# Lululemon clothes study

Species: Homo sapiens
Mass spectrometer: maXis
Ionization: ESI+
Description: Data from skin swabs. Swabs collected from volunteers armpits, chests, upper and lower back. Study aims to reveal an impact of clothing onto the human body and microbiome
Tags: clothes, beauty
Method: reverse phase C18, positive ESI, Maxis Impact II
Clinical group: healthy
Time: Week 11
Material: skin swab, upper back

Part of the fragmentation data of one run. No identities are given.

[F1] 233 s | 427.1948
427.1979 (677), 425.2177 (999), 357.2095 (339), 337.1753 (355), 298.1399 (330), 271.0884 (281), 261.1124 (289), 249.1026 (272), 225.1101 (438), 223.1280 (388), 219.1425 (289), 213.1587 (330), 209.0795 (281), 189.1281 (272), 177.0629 (347), 159.0845 (272), 99.0429 (281), 85.0636 (272)

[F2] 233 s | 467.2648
467.2667 (999), 465.2521 (623), 449.2812 (202), 449.2236 (213), 447.2470 (202), 377.2448 (202), 367.2283 (225), 301.1512 (275), 251.1309 (298), 227.1271 (275), 223.1161 (247), 209.1412 (213), 193.1257 (208), 191.1134 (208), 184.1089 (219), 139.0515 (202), 116.1166 (202), 76.0410 (225)

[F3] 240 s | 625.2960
625.2959 (999), 623.3716 (323), 607.2897 (552), 589.1887 (223), 541.2587 (229), 438.1945 (235), 437.1899 (241), 419.1849 (235), 391.2599 (229), 363.1582 (623), 346.1483 (435), 345.1458 (852), 327.1343 (235), 313.1561 (270), 301.1474 (259), 245.1361 (306), 209.0822 (500), 152.0461 (247)

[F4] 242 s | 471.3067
471.3075 (747), 469.3067 (356), 469.2337 (328), 469.1966 (259), 468.2839 (405), 433.2912 (335), 371.2190 (454), 269.1743 (259), 262.1158 (412), 261.1095 (999), 233.0770 (412), 227.0587 (307), 223.1713 (280), 202.1093 (356), 199.1138 (272), 145.0536 (259), 139.0513 (391), 85.0675 (265)

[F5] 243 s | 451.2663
451.2651 (999), 449.2498 (194), 433.2559 (78), 433.1971 (81), 432.2525 (92), 431.2673 (89), 414.2285 (87), 393.2228 (131), 336.1862 (83), 335.1833 (214), 333.2100 (79), 279.1711 (78), 267.1635 (72), 251.1211 (76), 179.1064 (90), 135.0804 (72), 125.1004 (85), 123.0829 (118)

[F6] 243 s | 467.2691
467.2701 (999), 465.2630 (283), 449.2676 (145), 447.2504 (135), 405.2792 (110), 378.1734 (122), 331.1901 (145), 323.2362 (116), 293.1315 (135), 265.1442 (126), 261.1159 (110), 251.1259 (214), 248.1698 (110), 245.1427 (157), 237.1147 (119), 235.1348 (122), 163.0956 (113), 143.0995 (138)

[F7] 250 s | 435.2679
435.2704 (999), 433.2557 (360), 433.2312 (321), 418.2359 (132), 418.1903 (125), 417.1822 (125), 339.0762 (143), 267.1586 (125), 247.1329 (139), 243.1854 (150), 235.1046 (118), 193.1247 (153), 185.0507 (139), 167.0688 (114), 165.0908 (114), 153.0912 (171), 149.0234 (118), 107.0827 (139)

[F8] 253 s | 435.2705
435.2701 (999), 433.3521 (74), 399.2321 (108), 371.2181 (82), 260.1671 (67), 245.1406 (76), 244.2140 (67), 243.1198 (67), 243.0950 (78), 233.0598 (80), 211.1311 (69), 209.0774 (65), 205.1295 (74), 179.1110 (69), 175.0993 (65), 127.0785 (65), 107.0867 (89), 104.0442 (80)

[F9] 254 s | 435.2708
435.2687 (999), 433.2546 (187), 433.2152 (238), 417.2622 (161), 399.2382 (156), 396.2213 (108), 314.1422 (102), 265.1436 (133), 245.1327 (125), 239.0534 (96), 225.0707 (108), 215.0963 (96), 209.0813 (96), 202.1075 (108), 143.0835 (136), 99.0436 (119), 95.0553 (96), 91.0533 (99)

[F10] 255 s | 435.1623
435.1616 (769), 433.2447 (230), 418.2179 (230), 416.2430 (174), 415.2336 (217), 397.2253 (209), 377.1916 (217), 246.1407 (182), 245.1385 (842), 228.1320 (204), 227.1270 (999), 227.1026 (161), 189.1119 (330), 187.0740 (169), 125.0965 (178), 111.0863 (178), 107.0846 (278), 97.1128 (174)

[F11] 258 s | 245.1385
245.1377 (999), 236.0979 (137), 229.1442 (132), 227.1333 (177), 200.1855 (127), 199.1499 (147), 193.0954 (142), 189.1145 (122), 188.1217 (147), 181.0656 (188), 171.0544 (122), 155.1010 (137), 137.0528 (137), 126.0994 (188), 125.0955 (122), 123.0808 (152), 97.1032 (213), 93.0700 (147)

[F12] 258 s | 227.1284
212.1366 (264), 211.0951 (264), 209.1547 (999), 209.1206 (226), 207.1225 (217), 203.0471 (283), 195.0818 (339), 191.1499 (226), 176.9994 (264), 173.1182 (320), 139.1097 (245), 137.1064 (217), 125.0929 (349), 119.0839 (377), 111.0801 (245), 109.1014 (320), 96.0561 (330), 85.0589 (302)

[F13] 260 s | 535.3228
535.3276 (999), 533.3154 (282), 521.3179 (143), 498.3061 (151), 439.1952 (151), 419.2452 (184), 353.1990 (209), 295.0773 (160), 267.1552 (151), 235.0892 (139), 227.1212 (143), 223.1322 (147), 199.1190 (160), 181.1057 (131), 181.0762 (131), 177.1266 (135), 140.0650 (131), 99.0576 (156)

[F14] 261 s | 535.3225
535.3201 (999), 533.3074 (518), 519.3488 (282), 421.2473 (194), 385.2356 (194), 375.2111 (246), 350.1815 (178), 319.1714 (173), 249.2097 (188), 245.1377 (162), 243.1760 (162), 223.0936 (167), 207.1368 (230), 201.1221 (194), 195.1458 (204), 163.1467 (204), 161.1307 (194), 139.1145 (204)

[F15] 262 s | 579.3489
579.3494 (999), 577.3375 (321), 563.2997 (162), 561.3281 (130), 545.3797 (158), 507.2686 (138), 488.3103 (130), 363.2107 (240), 349.2470 (142), 314.1148 (146), 298.1644 (138), 293.1445 (154), 285.0789 (146), 266.1798 (142), 227.1124 (154), 199.1248 (134), 184.1112 (130), 103.0352 (126)

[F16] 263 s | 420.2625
418.2285 (447), 401.2551 (811), 383.2463 (623), 282.1844 (423), 259.1633 (564), 255.1203 (423), 245.1348 (552), 235.1383 (494), 231.1609 (929), 231.1253 (505), 229.1435 (576), 227.1281 (940), 217.1398 (564), 203.1285 (999), 139.1129 (893), 122.1031 (423), 121.1018 (764), 85.0619 (411)

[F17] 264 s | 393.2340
393.2313 (999), 391.2405 (484), 391.2046 (530), 277.2221 (545), 272.2444 (454), 264.1564 (469), 258.1192 (454), 236.0921 (439), 233.1181 (454), 211.0997 (439), 204.1756 (530), 183.1384 (439), 181.1194 (560), 161.1183 (515), 155.1037 (484), 139.1170 (484), 135.0831 (439), 95.0906 (500)

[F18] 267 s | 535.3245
535.3201 (999), 533.3081 (269), 533.2534 (188), 519.2922 (159), 393.2209 (173), 380.7266 (129), 361.0761 (129), 354.1955 (155), 326.2045 (129), 295.1664 (159), 221.1271 (125), 216.1437 (136), 181.0861 (133), 173.0973 (136), 161.0878 (147), 135.0783 (140), 99.0815 (129), 95.0484 (136)

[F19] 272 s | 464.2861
462.2614 (544), 447.2343 (455), 445.2813 (607), 430.2463 (506), 429.2453 (860), 429.1990 (519), 427.2763 (468), 368.1225 (531), 259.1512 (797), 245.1387 (999), 239.1466 (493), 217.1435 (948), 163.1138 (619), 163.0782 (443), 156.0824 (468), 117.0759 (519), 105.0707 (455), 93.0720 (569)

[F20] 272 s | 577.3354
577.3328 (999), 575.3161 (577), 562.3456 (389), 560.3237 (433), 545.2962 (455), 544.3073 (377), 531.2906 (389), 526.3780 (377), 516.3289 (377), 409.7103 (511), 350.1968 (411), 301.7100 (400), 291.2009 (522), 284.1416 (577), 251.1309 (366), 202.1686 (366), 161.0980 (477), 127.0698 (377)

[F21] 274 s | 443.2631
441.1957 (856), 425.2550 (910), 409.2652 (749), 407.3112 (571), 401.2899 (839), 400.2885 (999), 351.2315 (696), 333.1944 (589), 303.1888 (571), 276.2049 (660), 227.1306 (803), 225.1509 (571), 217.1446 (945), 199.1473 (571), 183.1215 (606), 156.1122 (749), 137.0972 (571), 125.0959 (660)

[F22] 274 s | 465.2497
465.2466 (999), 463.2675 (885), 462.7299 (386), 430.2548 (704), 429.2520 (397), 427.2267 (477), 426.8193 (465), 297.1852 (409), 249.1093 (443), 245.1389 (375), 233.1620 (488), 227.1305 (363), 207.1341 (579), 167.1082 (443), 162.0827 (386), 155.1085 (375), 99.0498 (477), 89.0604 (409)

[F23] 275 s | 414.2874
399.2388 (999), 395.2747 (297), 379.2606 (282), 377.2260 (389), 258.1959 (259), 245.1332 (320), 229.1387 (420), 227.1307 (343), 227.0974 (297), 217.1316 (275), 211.2414 (259), 211.1324 (846), 193.1218 (381), 189.1667 (244), 177.1426 (267), 129.0597 (275), 127.0720 (267), 114.0981 (244)

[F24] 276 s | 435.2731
435.2690 (999), 433.2554 (361), 433.2192 (187), 401.2445 (79), 400.2565 (66), 399.2398 (197), 245.1391 (149), 231.1426 (93), 229.1448 (81), 227.1272 (97), 185.1237 (77), 168.0955 (60), 155.0663 (60), 145.0822 (73), 133.1043 (87), 109.0993 (66), 99.0418 (68), 95.0807 (60)

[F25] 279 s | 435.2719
435.2727 (999), 433.2605 (89), 399.2439 (116), 369.6755 (60), 335.1776 (105), 334.2386 (58), 319.1910 (86), 246.1448 (57), 245.1388 (76), 227.1223 (97), 213.1117 (55), 212.1136 (60), 211.1300 (68), 206.1237 (58), 189.1106 (78), 173.1158 (65), 113.0586 (73), 109.1057 (53)

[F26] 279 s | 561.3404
561.3400 (999), 559.3267 (679), 547.3816 (430), 527.3174 (430), 523.7131 (370), 509.3431 (470), 425.2862 (370), 371.1636 (519), 365.2244 (330), 363.2214 (719), 291.1923 (559), 247.0705 (330), 219.0993 (400), 183.1081 (320), 179.0882 (340), 169.1249 (370), 165.1284 (350), 163.0782 (320)

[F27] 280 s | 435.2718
435.2713 (999), 433.2549 (314), 417.2092 (103), 399.2370 (157), 399.1928 (100), 391.1761 (100), 341.1475 (136), 335.1308 (97), 245.1385 (121), 227.1299 (133), 190.1155 (109), 185.0804 (103), 177.0921 (97), 151.0700 (94), 131.0969 (127), 127.0786 (97), 125.0956 (97), 109.0224 (100)

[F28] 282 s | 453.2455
453.2433 (999), 451.2718 (535), 433.2456 (274), 394.2894 (225), 361.2912 (218), 335.1923 (373), 308.1566 (232), 285.1690 (232), 269.1277 (218), 255.1038 (253), 248.0914 (253), 232.1759 (218), 227.1810 (218), 213.1260 (239), 191.1766 (225), 125.0994 (500), 121.1003 (239), 97.0971 (225)

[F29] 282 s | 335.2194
335.2166 (999), 315.2128 (240), 300.1546 (240), 279.2343 (225), 277.1815 (232), 271.1243 (256), 245.1547 (232), 223.0903 (294), 217.0548 (248), 211.0471 (225), 204.1465 (263), 198.0748 (333), 195.1005 (248), 177.0945 (240), 176.0730 (225), 168.0643 (225), 166.0976 (240), 129.1024 (248)

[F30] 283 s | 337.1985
337.1935 (999), 335.2151 (536), 319.2873 (219), 307.1891 (235), 302.2008 (244), 289.9341 (292), 258.1346 (268), 247.0700 (219), 231.0243 (219), 228.1938 (260), 224.1924 (276), 224.1300 (641), 212.1335 (244), 177.1291 (268), 173.0919 (219), 168.1341 (260), 147.1185 (219), 109.1034 (235)

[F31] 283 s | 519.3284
519.3250 (999), 517.3085 (291), 517.2657 (190), 500.2993 (120), 434.2232 (114), 419.2452 (140), 405.2272 (114), 403.2533 (127), 375.2514 (124), 367.2435 (117), 307.2275 (120), 299.1620 (114), 287.1230 (120), 283.1382 (114), 235.0995 (147), 217.0725 (130), 193.1367 (137), 167.1116 (110)

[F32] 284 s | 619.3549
617.3530 (999), 601.3177 (453), 583.3163 (650), 563.3461 (488), 546.6119 (430), 441.7418 (406), 431.2309 (650), 415.2317 (697), 413.2171 (940), 369.2575 (616), 369.2285 (418), 277.1850 (418), 257.1182 (523), 231.1197 (453), 227.1210 (569), 197.1147 (523), 189.1089 (546), 146.0407 (430)

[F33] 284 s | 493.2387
493.2413 (999), 491.2968 (110), 485.7829 (69), 468.7292 (65), 363.2249 (63), 337.1627 (75), 317.1786 (69), 313.1553 (67), 253.1645 (63), 231.2395 (73), 214.1194 (88), 193.1261 (71), 185.0750 (79), 180.1022 (75), 179.1067 (61), 143.1148 (77), 141.0898 (63), 99.0438 (81)

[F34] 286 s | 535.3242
535.3201 (999), 533.3742 (234), 533.3149 (714), 533.2747 (497), 519.3239 (246), 518.3298 (430), 517.2979 (206), 474.2517 (251), 419.2512 (206), 375.1480 (240), 369.1817 (212), 367.2148 (240), 335.2136 (218), 265.1088 (240), 257.1889 (206), 249.1439 (262), 201.1590 (212), 184.0736 (497)

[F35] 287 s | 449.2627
449.2648 (999), 447.2750 (416), 447.2313 (629), 442.2323 (305), 431.2510 (518), 413.1882 (305), 413.0019 (342), 307.1568 (305), 297.1302 (287), 229.1518 (296), 225.1568 (296), 211.0967 (287), 195.1571 (287), 177.1134 (342), 175.1154 (278), 163.0781 (278), 149.0866 (278), 137.0669 (333)

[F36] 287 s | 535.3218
535.3189 (999), 533.3868 (213), 533.3096 (500), 532.2855 (178), 394.4366 (203), 393.2252 (213), 387.2346 (223), 359.2167 (173), 345.1971 (173), 335.1772 (173), 332.1869 (193), 329.1570 (257), 251.1659 (267), 249.1455 (183), 196.1460 (193), 185.0724 (173), 184.0747 (410), 121.1005 (173)

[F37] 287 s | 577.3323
577.3310 (999), 575.3270 (799), 561.2879 (327), 559.3172 (481), 557.3270 (345), 543.3453 (336), 539.3283 (390), 500.2644 (336), 463.2599 (427), 445.2695 (336), 437.2608 (336), 403.2282 (381), 401.2384 (454), 356.1960 (345), 353.2030 (372), 275.1504 (500), 190.1129 (381), 111.0424 (318)

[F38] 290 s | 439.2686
439.2712 (999), 437.2837 (347), 437.2082 (429), 423.3124 (355), 316.6821 (272), 291.1578 (281), 287.1198 (272), 276.1516 (264), 275.1828 (297), 233.1238 (256), 227.1264 (347), 223.0995 (314), 206.1691 (322), 137.1017 (314), 127.1122 (314), 125.0955 (561), 121.1026 (281), 120.0813 (256)

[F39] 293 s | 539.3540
539.3591 (782), 537.3356 (296), 526.3049 (201), 521.3499 (550), 506.3632 (190), 505.3572 (270), 285.1899 (190), 281.1785 (190), 245.1647 (174), 228.1702 (169), 227.1748 (206), 227.1294 (999), 223.1742 (238), 209.1540 (254), 184.0729 (333), 173.1040 (222), 125.0975 (190), 91.0486 (190)

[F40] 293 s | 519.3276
519.3291 (999), 517.3066 (357), 517.2267 (138), 501.2914 (374), 483.2956 (138), 419.3276 (134), 335.1950 (130), 335.1348 (130), 331.1583 (130), 329.2202 (130), 326.2120 (134), 313.2085 (130), 291.2689 (150), 279.1818 (150), 267.1002 (183), 209.1511 (158), 181.0818 (130), 107.0849 (158)

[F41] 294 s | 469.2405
469.2400 (999), 467.2624 (142), 453.2812 (78), 435.3201 (88), 422.2564 (88), 407.2589 (86), 297.2022 (78), 277.1920 (83), 264.1109 (91), 223.1324 (100), 211.1025 (93), 167.1081 (83), 163.1340 (93), 158.0890 (83), 127.0764 (76), 125.0952 (76), 97.0639 (152), 93.0701 (83)

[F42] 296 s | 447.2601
430.2473 (226), 429.2508 (389), 428.2827 (221), 427.2590 (221), 335.2983 (203), 297.1334 (819), 295.9227 (203), 279.1258 (197), 245.1348 (296), 231.1219 (337), 230.2078 (197), 226.1108 (215), 193.1257 (209), 189.1139 (302), 140.0767 (209), 137.0970 (267), 133.0648 (999), 111.0444 (197)

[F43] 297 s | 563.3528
563.3538 (999), 561.3381 (560), 560.3308 (163), 544.3382 (218), 543.3167 (175), 447.2799 (163), 442.1563 (152), 425.2402 (152), 402.2314 (148), 401.2133 (163), 355.2133 (303), 263.1549 (148), 231.1273 (148), 227.1265 (187), 189.0870 (210), 153.0920 (194), 125.1151 (144), 125.0961 (155)

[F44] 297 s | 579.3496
579.3485 (999), 577.3432 (787), 559.3235 (401), 544.3376 (284), 525.2793 (299), 463.2606 (416), 461.2541 (387), 437.2478 (321), 419.1759 (284), 402.2262 (321), 401.2163 (328), 379.2120 (284), 353.2700 (277), 253.1104 (284), 237.1117 (270), 235.1746 (270), 229.1454 (314), 227.1230 (598)

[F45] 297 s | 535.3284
535.3275 (999), 533.3439 (431), 533.3049 (944), 487.3331 (246), 461.2268 (202), 289.1798 (224), 273.1767 (197), 263.1437 (180), 261.0931 (186), 219.1254 (186), 191.1007 (344), 181.1324 (235), 153.0910 (333), 143.1207 (218), 139.0932 (218), 137.0224 (197), 128.0592 (207), 123.1139 (197)

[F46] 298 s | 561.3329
561.3377 (999), 545.3486 (294), 543.3167 (435), 525.3074 (264), 509.0681 (227), 501.3116 (227), 477.2742 (233), 402.2291 (325), 373.2259 (276), 362.2839 (227), 343.1881 (319), 317.1465 (306), 245.1393 (270), 217.1482 (331), 213.1064 (337), 193.1193 (264), 167.1105 (264), 157.0849 (251)

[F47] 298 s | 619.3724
619.3798 (999), 617.3549 (361), 349.1982 (307), 329.1603 (269), 299.1793 (292), 291.1483 (269), 290.1581 (300), 249.1461 (269), 245.1388 (346), 239.1269 (284), 227.1235 (277), 221.1346 (315), 217.0873 (292), 207.1348 (269), 139.1097 (269), 125.0639 (277), 111.1158 (269), 83.0498 (277)

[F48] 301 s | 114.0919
114.0912 (999)

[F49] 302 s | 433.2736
431.2871 (644), 431.2430 (999), 431.2184 (628), 415.2738 (596), 395.2433 (516), 349.2018 (516), 346.6721 (500), 343.6714 (725), 317.2032 (548), 225.1087 (612), 221.1198 (596), 217.1427 (612), 199.1295 (548), 186.0894 (516), 184.0764 (516), 173.1102 (644), 159.1146 (532), 97.1011 (790)

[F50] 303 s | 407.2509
407.2530 (999), 405.2454 (105), 390.2422 (248), 389.2425 (213), 387.2231 (148), 291.1972 (114), 257.1184 (120), 252.2021 (97), 221.1496 (94), 213.0600 (111), 209.1509 (100), 195.1041 (151), 191.0998 (114), 171.1013 (97), 135.1199 (102), 121.0399 (194), 97.1032 (100), 95.0866 (105)

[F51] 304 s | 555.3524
555.3520 (999), 553.3470 (336), 521.3419 (378), 399.2326 (294), 377.1831 (311), 308.1640 (311), 293.2146 (411), 269.1739 (285), 263.1181 (294), 259.1309 (285), 245.1411 (395), 227.1294 (302), 149.1352 (277), 145.1062 (294), 128.0796 (302), 99.0814 (336), 92.0622 (285), 83.0476 (294)

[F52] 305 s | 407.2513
407.2496 (999), 404.7587 (141), 391.1958 (150), 390.2403 (136), 389.2451 (242), 356.1470 (145), 312.6691 (141), 300.2088 (136), 255.1201 (150), 252.1926 (136), 233.0783 (242), 205.1953 (131), 163.0627 (160), 131.0878 (145), 121.0478 (213), 119.0818 (136), 101.0596 (131), 85.0306 (175)

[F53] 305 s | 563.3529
563.3544 (999), 561.3389 (762), 560.3205 (145), 560.2265 (133), 547.3747 (168), 545.3409 (156), 407.2305 (156), 385.1965 (137), 366.2560 (133), 363.2179 (210), 283.1954 (133), 277.1701 (145), 269.1248 (133), 259.1694 (149), 225.1119 (133), 183.0998 (221), 167.1066 (133), 107.0518 (137)

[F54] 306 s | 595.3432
595.3444 (999), 593.3302 (299), 507.3825 (106), 453.2890 (82), 407.2422 (84), 351.2146 (94), 313.1162 (82), 295.1471 (84), 285.1759 (91), 265.1439 (94), 245.1333 (130), 205.1295 (77), 203.0896 (79), 189.1185 (82), 173.1102 (82), 150.1533 (79), 127.0830 (77), 95.0865 (108)

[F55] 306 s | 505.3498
505.3480 (590), 503.3272 (999), 503.2604 (328), 489.2826 (295), 487.3312 (254), 471.3020 (295), 469.2776 (270), 317.1700 (352), 316.2321 (287), 301.0733 (270), 268.2107 (254), 189.1199 (295), 181.1217 (328), 170.0582 (303), 165.1290 (270), 148.0572 (278), 135.1175 (360), 109.0690 (311)

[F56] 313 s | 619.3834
619.3742 (274), 617.3628 (495), 603.4092 (192), 585.3403 (230), 458.2462 (216), 457.2437 (183), 441.2396 (183), 416.2353 (192), 415.2359 (221), 365.1931 (183), 297.1125 (183), 284.1645 (187), 260.1350 (192), 253.1230 (173), 245.1367 (187), 233.1236 (178), 227.1257 (999), 171.1037 (288)

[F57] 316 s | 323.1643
323.1650 (999), 321.2512 (206), 295.1287 (179), 259.1687 (312), 203.1024 (212), 190.1430 (184), 189.0954 (229), 188.0808 (190), 185.0983 (279), 182.0746 (179), 176.0812 (257), 173.1209 (218), 165.1701 (195), 161.0662 (273), 135.0760 (206), 107.9997 (179), 105.0686 (285), 92.0488 (223)

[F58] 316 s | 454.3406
454.3427 (999), 451.2784 (105), 417.2704 (99), 385.1927 (102), 382.3448 (122), 377.2915 (122), 289.1584 (108), 250.1412 (99), 185.1373 (99), 184.1388 (105), 173.1157 (125), 166.0656 (145), 125.0952 (99), 123.0897 (115), 123.0411 (99), 109.0640 (105), 107.0580 (105), 95.0594 (115)

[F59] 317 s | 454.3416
454.3394 (999), 439.2679 (230), 437.2363 (297), 419.3211 (223), 323.1935 (216), 295.1615 (236), 283.1618 (250), 275.0564 (243), 233.2029 (236), 227.1422 (270), 209.0731 (223), 177.1239 (209), 176.1087 (216), 166.0644 (250), 149.1011 (209), 139.0392 (223), 110.0708 (223), 109.0972 (236)

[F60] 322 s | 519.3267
519.3305 (999), 517.3129 (593), 517.2833 (458), 515.9892 (278), 487.3073 (255), 482.2299 (300), 430.3028 (263), 403.2485 (285), 389.2330 (248), 361.2086 (248), 347.1831 (263), 231.2154 (293), 178.9975 (263), 173.1209 (240), 170.1051 (285), 167.1236 (293), 121.0632 (255), 105.0727 (255)

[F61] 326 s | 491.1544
473.3581 (186), 471.2720 (207), 422.1742 (207), 335.1169 (239), 335.1068 (191), 335.0941 (207), 334.0954 (999), 309.1926 (186), 271.1345 (213), 249.1499 (213), 227.1422 (207), 185.0776 (191), 159.0770 (197), 155.1034 (218), 149.0599 (404), 139.1191 (202), 105.0359 (223), 95.0827 (197)

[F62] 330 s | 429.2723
429.2741 (999), 413.2750 (219), 411.2716 (226), 409.2759 (248), 395.2400 (328), 374.2767 (226), 285.2302 (226), 268.2437 (226), 246.1084 (284), 231.1398 (226), 219.0521 (219), 199.1389 (255), 161.1308 (241), 112.0858 (262), 111.0761 (219), 99.0491 (219), 95.0536 (226), 93.0682 (211)

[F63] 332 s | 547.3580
547.3660 (999), 545.3483 (344), 531.3282 (299), 456.2674 (192), 347.1812 (198), 338.2119 (186), 337.1062 (248), 280.0645 (226), 257.1093 (231), 254.1069 (186), 238.1531 (237), 231.1200 (209), 231.0553 (181), 221.1572 (198), 205.1215 (220), 193.1151 (203), 184.0716 (282), 133.1045 (209)

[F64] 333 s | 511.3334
511.3375 (999), 509.3287 (176), 495.3250 (209), 467.2600 (238), 399.2424 (162), 331.1803 (157), 327.2346 (171), 295.1874 (162), 283.1843 (166), 269.1811 (195), 247.1302 (185), 236.1566 (162), 183.0975 (171), 173.1369 (195), 165.1252 (224), 139.0771 (157), 121.0678 (157), 108.0951 (166)

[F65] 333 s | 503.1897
501.3047 (191), 501.2632 (250), 485.3204 (191), 467.3342 (260), 466.3445 (176), 397.2860 (186), 355.1750 (196), 352.1339 (162), 293.1020 (269), 277.2223 (191), 261.0584 (157), 189.0985 (152), 150.0632 (387), 149.0605 (999), 125.0963 (186), 111.0825 (240), 105.0341 (353), 96.0895 (191)

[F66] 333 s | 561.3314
561.3336 (999), 559.3268 (838), 552.3367 (529), 543.3280 (617), 447.2715 (881), 405.2444 (529), 401.0898 (558), 380.2184 (558), 345.1984 (749), 245.1318 (764), 229.1250 (529), 228.1313 (558), 227.1697 (573), 227.1315 (676), 183.1163 (588), 151.0768 (646), 139.1124 (514), 125.0976 (823)

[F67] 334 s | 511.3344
511.3406 (999), 509.3358 (287), 509.2664 (356), 500.7555 (325), 478.2856 (294), 467.2583 (612), 457.4084 (294), 443.3269 (302), 439.3566 (256), 399.2375 (310), 333.1623 (380), 327.2276 (279), 285.2240 (256), 269.1648 (325), 261.1718 (271), 208.0958 (294), 147.1190 (294), 95.0499 (488)

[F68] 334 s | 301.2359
301.2369 (999), 299.2595 (290), 284.1958 (250), 283.1895 (182), 245.1588 (283), 241.1498 (196), 226.2171 (419), 209.2004 (169), 208.1833 (182), 197.1293 (196), 196.1380 (169), 191.1746 (182), 177.1297 (196), 171.0992 (189), 149.0966 (209), 117.0548 (945), 97.1015 (257), 96.0876 (169)

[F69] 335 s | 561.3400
561.3378 (999), 559.3224 (966), 558.4338 (573), 558.3940 (688), 522.2203 (639), 479.2968 (737), 386.7196 (606), 306.1769 (606), 303.1929 (901), 296.2425 (557), 261.0458 (573), 251.1192 (573), 185.1514 (655), 183.1043 (868), 149.1235 (557), 135.0856 (590), 119.0865 (606), 105.9198 (606)

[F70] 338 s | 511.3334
511.3334 (999), 497.3784 (157), 494.3948 (157), 475.3065 (185), 300.1591 (176), 267.2097 (157), 267.1492 (171), 258.9807 (205), 258.2174 (171), 249.1850 (157), 245.1337 (152), 223.1357 (171), 212.1689 (152), 191.1882 (152), 143.1019 (238), 132.1001 (176), 109.1058 (190), 85.0649 (162)

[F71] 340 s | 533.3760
533.3751 (999), 531.3733 (448), 531.3335 (243), 531.3035 (181), 531.2957 (164), 499.3157 (164), 473.7351 (148), 445.2650 (148), 373.1983 (140), 296.1832 (140), 279.1548 (152), 263.0695 (181), 245.1378 (148), 231.1789 (140), 210.1399 (140), 189.0899 (136), 181.1287 (160), 95.0652 (156)

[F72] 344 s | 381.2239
381.2263 (999), 377.2802 (170), 336.2513 (188), 329.6885 (194), 322.6787 (224), 319.2643 (188), 309.2315 (194), 237.1796 (170), 233.1485 (157), 229.1971 (206), 194.1208 (157), 193.0236 (170), 179.1442 (164), 178.1274 (170), 175.0191 (176), 173.1027 (194), 166.1288 (176), 123.0677 (200)

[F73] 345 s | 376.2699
361.2461 (184), 360.2520 (247), 359.2370 (488), 259.0186 (195), 253.0745 (224), 236.9799 (178), 236.1009 (190), 217.1438 (999), 203.0499 (184), 189.1117 (402), 171.1038 (172), 135.1176 (178), 125.0973 (545), 123.1283 (166), 114.0912 (195), 107.0826 (178), 107.0497 (218), 93.0691 (172)

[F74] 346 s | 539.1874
539.1887 (999), 522.3380 (49), 496.4402 (47), 335.2288 (51), 279.1578 (55), 251.2097 (52), 249.1308 (47), 240.1047 (49), 234.1129 (52), 201.1642 (52), 164.1068 (48), 161.1330 (51), 139.1143 (52), 125.0937 (44), 122.0973 (49), 93.0680 (45), 89.0602 (44), 77.0480 (47)
